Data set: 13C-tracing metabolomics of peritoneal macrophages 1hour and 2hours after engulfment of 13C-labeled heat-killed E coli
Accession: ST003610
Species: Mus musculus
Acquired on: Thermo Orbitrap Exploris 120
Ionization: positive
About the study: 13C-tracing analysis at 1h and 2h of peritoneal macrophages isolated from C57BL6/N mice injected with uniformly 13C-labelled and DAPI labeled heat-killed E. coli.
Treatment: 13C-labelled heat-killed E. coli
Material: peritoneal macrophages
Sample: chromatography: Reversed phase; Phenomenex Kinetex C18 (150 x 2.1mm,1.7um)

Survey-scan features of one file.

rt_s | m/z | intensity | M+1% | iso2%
122 | 374.326 | 1.1e5 | - | -
122 | 340.357 | 1.1e5 | - | -
122 | 762.528 | 9.6e4 | - | -
122 | 394.293 | 8.2e4 | - | -
122 | 481.310 | 3.8e5 | 26 | -
122 | 373.274 | 8.6e4 | - | -
122 | 547.492 | 8.5e4 | - | -
122 | 211.169 | 7.6e4 | - | -
122 | 224.989 | 7.5e4 | - | -
122 | 500.380 | 6.0e4 | - | -
122 | 193.159 | 5.5e4 | - | -
122 | 812.544 | 2.8e5 | 55 | -
122 | 284.295 | 1.9e5 | - | -
122 | 689.560 | 1.1e5 | - | -
122 | 616.177 | 6.1e4 | - | -
122 | 316.321 | 6.0e4 | - | -
122 | 495.325 | 5.8e4 | - | -
123 | 442.353 | 3.7e5 | 26 | -
123 | 191.164 | 1.9e5 | - | -
123 | 351.214 | 9.4e4 | - | -
123 | 810.528 | 6.4e4 | - | -
123 | 133.101 | 6.0e4 | - | -
123 | 173.154 | 5.5e4 | - | -
123 | 398.327 | 7.2e5 | 24 | -
123 | 124.087 | 5.1e5 | - | -
123 | 223.064 | 2.5e5 | - | -
123 | 472.342 | 1.4e5 | - | -
123 | 337.235 | 7.5e4 | - | -
123 | 819.609 | 5.6e4 | - | -
123 | 302.305 | 1.0e6 | 22 | 79
123 | 404.207 | 2.1e5 | - | -
123 | 546.488 | 2.0e5 | - | -
123 | 342.373 | 1.4e5 | - | -
123 | 425.136 | 1.1e5 | - | -
123 | 409.162 | 5.0e5 | 28 | -
123 | 301.075 | 3.1e5 | 21 | -
123 | 387.180 | 2.9e5 | 26 | -
123 | 153.127 | 5.6e4 | - | -
123 | 750.624 | 5.3e4 | - | -
124 | 151.075 | 2.3e5 | - | -
124 | 203.201 | 1.5e5 | - | -
124 | 185.190 | 1.0e5 | - | -
124 | 210.185 | 8.8e4 | - | -
124 | 272.295 | 7.8e4 | - | -
124 | 313.237 | 1.0e6 | 19 | -
124 | 424.342 | 9.4e5 | 26 | -
124 | 386.327 | 5.1e5 | 23 | -
124 | 376.306 | 1.7e5 | - | -
124 | 375.212 | 1.6e5 | - | -
124 | 277.216 | 1.5e5 | - | -
124 | 369.204 | 1.1e5 | - | -
124 | 474.358 | 1.1e5 | - | -
124 | 185.154 | 1.0e5 | - | -
124 | 387.168 | 9.0e4 | - | -
124 | 211.132 | 7.3e4 | - | -
124 | 681.483 | 5.4e4 | - | -
124 | 767.435 | 6.0e5 | 43 | 12
124 | 258.279 | 1.9e5 | - | -
124 | 192.138 | 1.2e5 | - | -
124 | 348.274 | 7.7e4 | - | -
124 | 213.600 | 7.2e4 | - | -
124 | 302.297 | 2.2e5 | - | -
124 | 255.232 | 1.4e5 | - | -
124 | 851.398 | 1.1e5 | - | -
124 | 714.494 | 9.2e4 | - | -
124 | 838.560 | 8.1e4 | 61 | -
124 | 601.374 | 6.9e4 | - | -
124 | 341.196 | 6.9e4 | - | -
125 | 371.327 | 6.8e5 | 26 | -
125 | 393.309 | 3.1e5 | 28 | -
125 | 579.362 | 7.0e4 | - | -
125 | 557.348 | 6.8e4 | - | -
125 | 703.509 | 5.6e4 | - | -
125 | 273.242 | 5.3e4 | - | -
125 | 541.346 | 9.3e4 | - | -
125 | 225.149 | 7.4e4 | - | -
125 | 412.342 | 5.9e4 | - | -
125 | 113.071 | 1.2e6 | - | -
125 | 124.087 | 1.2e6 | - | -
125 | 253.264 | 1.1e6 | 18 | -
125 | 87.092 | 6.8e5 | - | -
125 | 128.118 | 6.8e5 | - | -
125 | 126.103 | 6.4e5 | - | -
125 | 101.071 | 5.9e5 | - | -
125 | 110.071 | 5.4e5 | - | -
125 | 225.196 | 5.3e5 | - | -
125 | 111.092 | 4.2e5 | - | -
125 | 140.082 | 3.9e5 | - | -
125 | 112.087 | 3.2e5 | - | -
125 | 298.347 | 3.2e5 | 25 | -
125 | 103.087 | 2.3e5 | - | -
125 | 99.092 | 1.7e5 | - | -
125 | 113.107 | 1.5e5 | - | -
125 | 535.335 | 1.4e5 | - | -
125 | 142.098 | 1.2e5 | - | -
125 | 138.103 | 1.2e5 | - | -
125 | 140.118 | 1.2e5 | - | -
125 | 136.087 | 1.1e5 | - | -
125 | 731.607 | 1.0e5 | - | -
125 | 149.082 | 8.6e4 | - | -
125 | 115.087 | 7.7e4 | - | -
125 | 109.076 | 7.5e4 | - | -
125 | 123.079 | 7.3e4 | - | -
125 | 161.082 | 7.0e4 | - | -
125 | 858.600 | 5.8e4 | - | -
125 | 125.071 | 5.8e4 | - | -
125 | 493.786 | 5.5e4 | - | -
126 | 768.556 | 4.2e5 | - | -
126 | 832.584 | 4.0e5 | - | -
126 | 812.673 | 3.2e5 | - | -
126 | 770.605 | 3.2e5 | - | -
126 | 329.005 | 3.1e5 | - | -
126 | 816.589 | 3.1e5 | 49 | -
126 | 790.574 | 2.4e5 | - | -
126 | 406.338 | 1.6e5 | - | -
126 | 806.570 | 1.4e5 | - | -
126 | 538.387 | 1.2e5 | - | -
126 | 311.185 | 9.9e4 | - | -
126 | 833.651 | 9.9e4 | 59 | -
126 | 331.002 | 9.4e4 | - | -
126 | 335.306 | 8.8e4 | - | -
126 | 429.399 | 8.6e4 | - | -
126 | 748.528 | 8.3e4 | - | -
126 | 451.361 | 8.0e4 | - | -
126 | 740.558 | 7.5e4 | 60 | -
126 | 299.183 | 7.2e4 | - | -
126 | 775.545 | 7.2e4 | - | -
126 | 686.439 | 7.0e4 | - | -
126 | 327.271 | 6.3e4 | - | -
126 | 344.791 | 5.4e4 | - | -
126 | 327.008 | 3.0e5 | - | -
126 | 794.571 | 2.5e5 | - | -
126 | 102.092 | 1.8e5 | - | -
126 | 491.309 | 1.5e5 | - | -
126 | 398.842 | 1.3e5 | - | -
126 | 199.181 | 1.1e5 | - | -
126 | 513.322 | 9.6e4 | 81 | -
126 | 835.667 | 8.9e4 | 60 | -
126 | 728.521 | 8.0e4 | - | -
126 | 793.543 | 5.5e4 | - | -
126 | 362.236 | 3.7e5 | 19 | -
126 | 469.296 | 1.0e5 | - | -
126 | 343.118 | 7.1e4 | - | -
126 | 781.556 | 6.1e4 | - | -
126 | 700.528 | 3.2e5 | - | -
126 | 444.369 | 2.7e5 | 30 | -
126 | 422.324 | 1.7e5 | - | -
126 | 393.286 | 1.5e5 | - | -
126 | 789.621 | 1.3e5 | - | -
126 | 421.317 | 1.0e5 | - | -
126 | 380.256 | 9.5e4 | - | -
127 | 814.547 | 9.0e5 | 53 | 16
127 | 416.396 | 2.6e5 | - | -
127 | 450.358 | 2.3e5 | - | -
127 | 736.577 | 1.4e5 | - | -
127 | 414.390 | 1.3e5 | - | -
127 | 554.273 | 1.2e5 | - | -
127 | 398.241 | 1.1e5 | - | -
127 | 151.112 | 1.1e5 | - | -
127 | 798.593 | 9.0e4 | - | -
127 | 343.267 | 7.2e4 | - | -
127 | 721.558 | 6.0e4 | - | -
127 | 299.149 | 2.7e5 | - | -
127 | 398.341 | 2.0e5 | - | -
127 | 94.050 | 1.8e5 | - | -
127 | 551.857 | 1.0e5 | - | -
127 | 235.133 | 8.6e4 | - | -
127 | 94.161 | 8.5e4 | - | -
127 | 397.835 | 7.1e4 | - | -
127 | 572.359 | 6.4e4 | - | -
127 | 281.138 | 1.1e6 | 14 | -
127 | 867.372 | 1.0e6 | 53 | 18
127 | 483.249 | 1.0e6 | 36 | -
127 | 397.201 | 5.1e5 | 22 | -
127 | 531.274 | 4.8e5 | 33 | -
127 | 119.085 | 4.4e5 | - | -
127 | 295.118 | 4.2e5 | - | -
127 | 501.296 | 4.0e5 | - | -
127 | 517.291 | 3.7e5 | 23 | -
127 | 94.600 | 2.9e5 | - | -
127 | 135.081 | 2.6e5 | - | -
127 | 505.181 | 2.6e5 | 31 | -
127 | 119.086 | 2.6e5 | - | -
127 | 473.264 | 2.6e5 | - | -
127 | 476.265 | 2.4e5 | - | -
127 | 542.323 | 2.3e5 | 28 | -
127 | 165.076 | 2.3e5 | - | -
127 | 549.380 | 2.0e5 | 47 | -
127 | 255.582 | 2.0e5 | - | -
127 | 462.249 | 2.0e5 | - | -
127 | 235.069 | 1.9e5 | - | -
127 | 529.844 | 1.8e5 | - | -
127 | 277.096 | 1.8e5 | - | -
127 | 472.269 | 1.7e5 | - | -
127 | 515.275 | 1.7e5 | - | -
127 | 172.170 | 1.4e5 | - | -
127 | 256.582 | 1.4e5 | - | -
127 | 567.318 | 1.3e5 | - | -
127 | 555.318 | 1.3e5 | - | -
127 | 476.374 | 1.2e5 | - | -
127 | 94.712 | 1.2e5 | - | -
127 | 495.152 | 1.2e5 | - | -
127 | 271.188 | 1.2e5 | - | -
127 | 444.239 | 1.2e5 | - | -
127 | 667.469 | 1.1e5 | - | -
127 | 257.580 | 1.0e5 | - | -
127 | 527.276 | 9.1e4 | - | -
127 | 406.840 | 9.0e4 | - | -
127 | 528.307 | 8.8e4 | - | -
127 | 112.519 | 8.0e4 | - | -
127 | 119.087 | 7.8e4 | - | -
127 | 108.060 | 7.1e4 | - | -
127 | 109.299 | 6.8e4 | - | -
127 | 276.096 | 6.4e4 | - | -
127 | 681.997 | 6.3e4 | - | -
127 | 115.068 | 5.4e4 | - | -
127 | 402.358 | 6.8e5 | 22 | -
127 | 811.669 | 6.1e5 | - | -
127 | 499.280 | 3.2e5 | - | -
127 | 527.367 | 2.9e5 | 50 | -
127 | 545.286 | 2.9e5 | - | -
127 | 812.608 | 2.6e5 | - | -
127 | 295.190 | 2.4e5 | - | -
127 | 788.617 | 2.4e5 | - | -
127 | 769.560 | 2.3e5 | - | -
127 | 446.254 | 1.8e5 | - | -
127 | 256.300 | 1.7e5 | - | -
127 | 727.546 | 9.4e4 | - | -
127 | 784.513 | 7.1e4 | - | -
127 | 135.079 | 6.3e4 | - | -
127 | 729.563 | 6.0e4 | - | -
128 | 286.310 | 8.9e5 | 20 | -
128 | 507.831 | 3.2e5 | 39 | -
128 | 540.307 | 2.4e5 | 39 | -
128 | 840.560 | 1.6e5 | - | -
128 | 530.324 | 1.6e5 | - | -
128 | 183.174 | 1.3e5 | - | -
128 | 407.848 | 1.2e5 | - | -
128 | 336.278 | 1.0e5 | - | -
128 | 701.560 | 8.3e4 | - | -
128 | 510.309 | 7.0e4 | - | -
128 | 228.269 | 5.3e4 | - | -
128 | 483.340 | 7.2e5 | 55 | -
128 | 87.092 | 7.2e5 | - | -
128 | 101.071 | 6.8e5 | - | -
128 | 110.071 | 6.6e5 | - | -
128 | 128.118 | 6.2e5 | - | -
128 | 505.353 | 4.3e5 | 69 | -
128 | 76.039 | 2.3e5 | - | -
128 | 455.175 | 1.0e5 | - | -
128 | 327.271 | 6.8e4 | - | -
128 | 391.284 | 6.1e4 | - | -
128 | 777.563 | 5.9e4 | - | -
128 | 722.597 | 5.8e4 | - | -
128 | 752.559 | 9.3e5 | 50 | -
128 | 822.498 | 7.4e5 | 51 | 20
128 | 463.805 | 6.8e5 | 49 | -
128 | 485.818 | 4.6e5 | 55 | -
128 | 328.357 | 2.8e5 | - | -
128 | 201.185 | 2.6e5 | - | -
128 | 797.589 | 2.3e5 | - | -
128 | 701.532 | 1.6e5 | 52 | -
128 | 746.571 | 1.4e5 | - | -
128 | 170.096 | 1.3e5 | - | -
128 | 904.621 | 1.0e5 | - | -
128 | 356.389 | 9.8e4 | - | -
128 | 730.539 | 9.1e4 | - | -
128 | 692.559 | 8.7e4 | - | -
128 | 787.669 | 7.7e4 | - | -
128 | 773.625 | 7.2e4 | - | -
128 | 722.511 | 7.1e4 | - | -
128 | 766.537 | 7.1e4 | - | -
128 | 838.559 | 6.7e4 | - | -
129 | 811.605 | 8.6e5 | - | -
129 | 332.331 | 7.3e5 | 24 | -
129 | 461.327 | 7.0e5 | 51 | -
129 | 439.314 | 6.1e5 | 54 | -
129 | 444.269 | 2.2e5 | - | -
129 | 370.368 | 2.1e5 | - | -
129 | 744.556 | 2.1e5 | - | -
129 | 860.593 | 1.9e5 | 54 | -
129 | 466.282 | 1.7e5 | 60 | -
129 | 659.984 | 1.5e5 | - | -
129 | 478.322 | 1.2e5 | - | -
129 | 815.695 | 1.1e5 | - | -
129 | 720.555 | 9.3e4 | - | -
129 | 354.285 | 7.8e4 | - | -
129 | 404.236 | 7.2e4 | - | -
129 | 661.960 | 5.6e4 | - | -
129 | 441.792 | 5.9e5 | 50 | -
129 | 526.293 | 5.1e5 | 29 | -
129 | 721.594 | 2.1e5 | - | -
129 | 659.482 | 1.1e5 | - | -
129 | 413.288 | 1.0e5 | - | -
129 | 792.554 | 6.9e4 | - | -
129 | 763.604 | 6.8e4 | - | -
129 | 419.779 | 4.9e5 | 44 | -
129 | 816.568 | 3.7e5 | 41 | -
129 | 452.374 | 2.8e5 | 29 | -
129 | 821.524 | 1.6e5 | 47 | -
129 | 422.256 | 1.5e5 | 53 | -
129 | 415.361 | 1.4e5 | - | -
129 | 395.288 | 1.2e5 | 55 | -
129 | 137.133 | 9.1e4 | - | -
129 | 417.301 | 4.2e5 | 53 | -
129 | 777.497 | 3.1e5 | 43 | -
129 | 397.765 | 2.6e5 | 48 | -
129 | 468.309 | 1.9e5 | - | -
129 | 400.243 | 1.6e5 | - | -
129 | 283.175 | 1.3e5 | - | -
129 | 250.119 | 1.2e5 | - | -
129 | 327.201 | 1.2e5 | - | -
129 | 428.374 | 1.0e5 | - | -
130 | 772.542 | 6.8e5 | 44 | 21
130 | 733.471 | 4.7e5 | 46 | -
130 | 814.689 | 3.0e5 | - | -
130 | 212.201 | 2.6e5 | - | -
130 | 836.617 | 2.4e5 | - | -
130 | 840.575 | 1.1e5 | - | -
130 | 371.228 | 1.0e5 | - | -
130 | 378.230 | 8.0e4 | - | -
130 | 728.516 | 9.9e5 | 43 | 13
130 | 746.607 | 7.4e5 | 46 | -
130 | 689.445 | 6.2e5 | 36 | -
130 | 744.591 | 6.0e5 | 46 | -
130 | 414.358 | 5.3e5 | - | -
130 | 524.275 | 3.4e5 | 29 | -
130 | 796.619 | 3.1e5 | - | -
130 | 833.587 | 1.9e5 | - | -
130 | 278.248 | 1.2e5 | - | -
130 | 239.149 | 1.1e5 | - | -
130 | 814.634 | 1.1e5 | - | -
130 | 716.523 | 9.7e4 | - | -
130 | 747.575 | 9.0e4 | - | -
130 | 823.641 | 7.1e4 | - | -
130 | 361.274 | 6.3e4 | - | -
130 | 357.301 | 6.3e4 | - | -
130 | 76.055 | 5.7e4 | - | -
130 | 99.056 | 8.5e5 | - | -
130 | 394.277 | 6.7e5 | 23 | -
130 | 128.118 | 6.4e5 | - | -
130 | 645.419 | 6.2e5 | 38 | 9
130 | 87.092 | 6.0e5 | - | -
130 | 101.071 | 5.8e5 | - | -
130 | 110.071 | 4.6e5 | - | -
130 | 97.076 | 3.6e5 | - | -
130 | 163.098 | 3.3e5 | - | -
130 | 122.071 | 2.9e5 | - | -
130 | 381.330 | 2.1e5 | - | -
130 | 791.578 | 1.5e5 | - | -
130 | 795.575 | 1.4e5 | - | -
130 | 772.623 | 1.2e5 | - | -
130 | 668.495 | 1.0e5 | - | -
130 | 712.521 | 7.9e4 | - | -
130 | 192.124 | 7.4e4 | - | -
130 | 71.163 | 6.8e4 | - | -
130 | 90.067 | 6.7e4 | - | -
130 | 820.622 | 6.7e4 | - | -
130 | 209.190 | 5.4e4 | - | -
130 | 769.594 | 8.2e5 | - | -
130 | 766.575 | 3.6e5 | 49 | -
130 | 478.293 | 3.1e5 | 31 | -
130 | 281.295 | 1.4e5 | - | -
130 | 719.543 | 1.3e5 | - | -
130 | 70.065 | 9.1e4 | - | -
130 | 81.595 | 7.6e4 | - | -
130 | 703.615 | 5.9e4 | - | -
131 | 601.393 | 6.9e5 | 35 | -
131 | 624.468 | 1.0e5 | - | -
131 | 112.520 | 9.6e4 | - | -
131 | 555.362 | 9.6e4 | - | -
131 | 191.143 | 8.7e4 | - | -
131 | 66.271 | 8.0e4 | - | -
131 | 557.366 | 6.1e5 | 37 | -
131 | 274.184 | 2.4e5 | - | -
131 | 288.253 | 1.3e5 | - | -
131 | 742.539 | 8.7e4 | - | -
131 | 235.133 | 6.8e4 | - | -
131 | 372.347 | 5.7e4 | - | -
131 | 508.385 | 1.0e6 | 31 | 5
131 | 513.340 | 5.4e5 | 30 | -
131 | 183.080 | 2.9e5 | - | -
131 | 440.410 | 2.4e5 | 33 | -
131 | 528.309 | 2.2e5 | 33 | -
131 | 580.442 | 1.1e5 | - | -
131 | 536.416 | 9.3e4 | - | -
131 | 637.970 | 9.2e4 | - | -
131 | 119.086 | 8.0e4 | - | -
131 | 337.235 | 7.6e4 | - | -
131 | 703.543 | 6.6e4 | - | -
131 | 195.123 | 5.8e4 | - | -
131 | 464.358 | 8.3e5 | 28 | -
131 | 420.332 | 5.4e5 | 23 | -
131 | 469.314 | 4.8e5 | 25 | -
131 | 381.261 | 2.0e5 | - | -
131 | 762.596 | 1.4e5 | - | -
131 | 307.188 | 1.3e5 | - | -
131 | 492.390 | 1.2e5 | - | -
131 | 337.105 | 1.0e5 | - | -
131 | 404.337 | 8.4e4 | - | -
